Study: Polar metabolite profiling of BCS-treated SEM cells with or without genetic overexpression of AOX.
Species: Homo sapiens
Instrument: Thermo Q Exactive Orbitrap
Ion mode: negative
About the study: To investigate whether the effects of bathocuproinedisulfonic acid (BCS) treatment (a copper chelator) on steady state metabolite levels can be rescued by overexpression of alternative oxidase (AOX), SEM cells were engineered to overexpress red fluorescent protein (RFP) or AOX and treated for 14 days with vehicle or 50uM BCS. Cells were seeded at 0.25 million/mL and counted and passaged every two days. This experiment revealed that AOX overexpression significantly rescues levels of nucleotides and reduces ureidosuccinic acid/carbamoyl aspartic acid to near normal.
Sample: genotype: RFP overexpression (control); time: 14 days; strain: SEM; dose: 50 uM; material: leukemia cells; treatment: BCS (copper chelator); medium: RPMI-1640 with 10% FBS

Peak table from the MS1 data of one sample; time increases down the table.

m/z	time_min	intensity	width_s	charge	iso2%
382.063	6.07	6.0e4	7	-	-
102.020	6.10	1.2e6	24	-	-
538.012	6.10	4.7e5	27	1	-
208.986	6.10	2.9e5	22	-	-
130.014	6.10	2.4e5	36	-	-
163.025	6.10	2.3e5	28	-	-
247.011	6.10	1.9e5	40	-	-
228.993	6.10	1.6e5	22	-	-
98.025	6.10	1.6e5	7	-	-
209.003	6.10	1.4e5	24	-	-
201.981	6.10	1.2e5	9	-	-
157.051	6.10	1.2e5	31	-	-
423.059	6.10	1.1e5	12	-	-
177.092	6.10	1.0e5	33	-	-
233.036	6.10	8.8e4	6	-	-
100.004	6.10	8.6e4	12	-	-
135.045	6.10	8.1e4	7	-	-
96.009	6.10	7.8e4	7	-	-
111.020	6.10	7.7e4	9	-	-
228.205	6.10	7.3e4	10	-	-
255.062	6.10	6.5e4	12	-	-
362.946	6.12	1.3e5	21	-	-
165.041	6.12	9.2e5	47	-	-
383.047	6.12	9.1e5	28	1	-
115.076	6.12	7.6e5	69	-	-
209.030	6.12	6.2e5	31	-	-
234.034	6.12	4.4e5	25	1	-
154.014	6.12	1.9e5	39	-	-
321.046	6.12	1.5e5	12	-	-
350.004	6.12	1.4e5	34	-	-
119.035	6.12	1.2e5	13	-	-
744.987	6.12	1.2e5	28	-	-
137.024	6.12	1.1e5	30	-	-
200.010	6.12	9.9e4	21	-	-
194.991	6.12	8.8e4	10	-	-
159.103	6.12	8.1e4	9	-	-
247.026	6.12	7.7e4	6	-	-
528.047	6.12	6.9e4	6	-	-
275.044	6.14	1.1e5	19	-	-
143.108	6.15	9.9e5	62	-	-
408.046	6.15	4.0e5	12	-	-
182.010	6.15	3.6e5	40	-	-
390.049	6.15	3.2e5	21	-	-
401.057	6.15	2.8e5	20	-	-
108.003	6.15	2.2e5	6	-	-
84.332	6.15	2.2e5	13	-	-
427.054	6.15	2.0e5	19	-	-
205.035	6.15	1.6e5	15	-	-
395.179	6.15	1.5e5	6	-	-
154.996	6.15	1.4e5	9	-	-
131.035	6.15	1.2e5	24	-	-
116.983	6.15	1.1e5	7	-	-
407.028	6.15	1.1e5	16	-	-
141.092	6.15	9.9e4	6	-	-
297.153	6.15	9.6e4	10	-	-
230.019	6.15	9.3e4	9	-	-
129.030	6.15	9.3e4	15	-	-
288.041	6.15	8.6e4	8	-	-
427.940	6.15	8.3e4	4	-	-
307.047	6.15	6.9e4	6	-	-
234.158	6.15	6.0e4	7	-	-
381.078	6.15	6.0e4	7	-	-
403.993	6.15	5.7e4	4	-	-
235.170	6.16	6.3e4	7	-	-
274.997	6.17	1.8e5	7	-	-
564.021	6.17	1.3e5	16	-	-
317.043	6.17	9.3e4	5	-	-
90.750	6.17	7.7e4	30	-	-
226.013	6.17	6.9e4	7	-	-
143.071	6.19	2.8e5	40	-	-
187.098	6.19	1.3e5	7	-	-
200.174	6.19	1.2e5	12	-	-
367.991	6.19	1.1e5	17	-	-
389.052	6.19	9.0e4	23	-	-
99.045	6.19	7.9e4	6	-	-
275.132	6.19	6.8e4	12	-	-
176.028	6.19	6.7e4	6	-	-
353.007	6.22	4.1e5	57	-	-
780.952	6.22	3.6e5	52	-	-
363.017	6.22	2.4e5	7	-	-
527.043	6.22	1.8e5	26	-	-
154.995	6.22	1.4e5	4	-	-
148.044	6.22	1.2e5	7	-	-
169.087	6.22	1.2e5	27	-	-
198.060	6.22	8.5e4	24	-	-
122.007	6.22	8.4e4	22	-	-
113.061	6.22	6.5e4	10	-	-
116.080	6.22	6.4e4	22	-	-
94.996	6.22	6.2e4	9	-	-
322.980	6.22	6.0e4	9	-	-
326.188	6.22	5.5e4	25	-	-
394.911	6.24	8.3e5	5	-	-
275.980	6.24	7.3e5	3	-	-
273.976	6.24	6.8e5	3	-	-
303.975	6.24	6.0e5	3	-	-
261.980	6.24	4.8e5	3	-	-
233.982	6.24	2.2e5	4	-	-
230.990	6.24	2.1e5	3	-	-
351.979	6.24	1.9e5	5	-	-
232.973	6.24	1.8e5	3	-	-
262.987	6.24	1.4e5	6	-	-
245.981	6.24	1.1e5	6	-	-
321.985	6.24	8.1e4	9	-	-
352.971	6.24	8.0e4	6	-	-
425.004	6.24	7.4e4	4	-	-
241.217	6.24	1.5e5	48	-	-
715.014	6.24	1.4e5	25	-	-
135.971	6.24	1.2e5	30	-	-
153.990	6.24	1.1e5	10	-	-
172.025	6.24	1.0e5	18	-	-
274.894	6.24	8.8e4	13	-	-
175.013	6.24	8.7e4	9	-	-
119.035	6.24	6.8e4	18	-	-
389.017	6.24	6.0e4	7	-	-
187.022	6.27	3.0e5	57	-	-
770.962	6.27	1.5e5	18	-	-
577.003	6.27	1.2e5	50	-	-
201.113	6.27	9.7e4	31	-	-
250.145	6.27	8.8e4	31	-	-
155.071	6.27	7.6e4	9	-	-
297.153	6.27	6.6e4	16	-	-
275.137	6.27	5.8e4	7	-	-
207.023	6.27	5.7e4	6	-	-
363.030	6.29	1.2e5	19	-	-
362.807	6.29	8.9e4	24	-	-
76.970	6.29	6.5e4	9	-	-
338.015	6.31	2.7e5	66	-	-
275.044	6.31	1.2e5	28	-	-
204.086	6.32	8.6e4	7	-	-
173.118	6.32	7.7e4	6	-	-
159.103	6.32	7.1e4	6	-	-
117.056	6.32	6.4e4	9	-	-
394.923	6.34	1.3e5	6	-	-
334.984	6.34	6.3e4	6	-	-
129.092	6.34	4.3e5	141	-	-
748.981	6.34	4.1e5	21	-	-
561.988	6.34	1.6e5	30	-	-
154.996	6.34	9.7e4	13	-	-
127.076	6.34	8.4e4	18	-	-
103.040	6.34	7.6e4	12	-	-
233.016	6.34	7.0e4	7	-	-
200.174	6.34	6.5e4	13	-	-
320.006	6.34	6.2e4	10	-	-
203.083	6.37	4.2e5	18	-	-
277.019	6.37	3.4e5	34	-	-
218.024	6.37	1.4e5	28	-	-
80.891	6.37	9.5e4	13	-	-
721.002	6.37	9.3e4	15	-	-
111.020	6.37	7.0e4	10	-	-
274.006	6.37	5.8e4	9	-	-
275.037	6.39	9.8e4	22	-	-
121.029	6.39	9.3e5	46	-	-
154.058	6.39	7.0e5	19	-	-
593.978	6.39	3.6e5	52	-	-
148.044	6.39	2.5e5	15	-	-
157.087	6.39	2.4e5	44	-	-
84.332	6.39	1.6e5	9	-	-
201.981	6.39	9.5e4	16	-	-
173.082	6.39	8.2e4	15	-	-
203.017	6.39	7.5e4	15	-	-
185.987	6.39	7.2e4	6	-	-
290.012	6.39	6.4e4	7	-	-
161.046	6.39	5.9e4	9	-	-
728.995	6.42	1.2e6	39	1	-
229.986	6.42	8.6e5	3	-	-
396.970	6.42	7.0e5	7	-	-
426.937	6.42	6.1e5	3	1	-
395.000	6.42	1.0e5	6	-	-
207.051	6.42	1.0e5	19	-	-
802.932	6.42	9.5e4	21	-	-
183.103	6.42	8.9e4	21	-	-
220.007	6.42	8.3e4	6	-	-
349.014	6.42	8.2e4	25	-	-
159.066	6.42	7.5e4	13	-	-
258.062	6.42	7.2e4	21	-	-
197.913	6.42	6.8e4	9	-	-
574.082	6.42	5.9e4	42	-	-
217.020	6.44	9.4e5	61	-	-
316.040	6.44	3.5e5	28	-	-
362.969	6.44	2.1e5	6	-	-
197.978	6.44	1.7e5	16	-	-
80.779	6.44	1.2e5	36	-	-
118.041	6.44	1.0e5	27	-	-
222.982	6.44	7.5e4	14	-	-
232.007	6.44	7.5e4	6	-	-
248.002	6.44	7.4e4	25	-	-
169.098	6.44	6.6e4	6	-	-
247.026	6.44	6.2e4	6	-	-
553.003	6.47	1.0e6	38	1	-
189.004	6.47	3.6e5	33	-	-
80.780	6.47	3.5e5	28	-	-
261.010	6.47	2.1e5	37	-	-
749.983	6.47	1.5e5	13	-	-
135.045	6.47	6.7e4	12	-	-
288.034	6.47	6.2e4	12	-	-
112.999	6.47	5.8e4	12	-	-
699.021	6.49	1.8e5	33	-	-
170.008	6.49	7.7e4	15	-	-
131.023	6.49	6.7e4	10	-	-
335.059	6.51	9.0e4	75	-	-
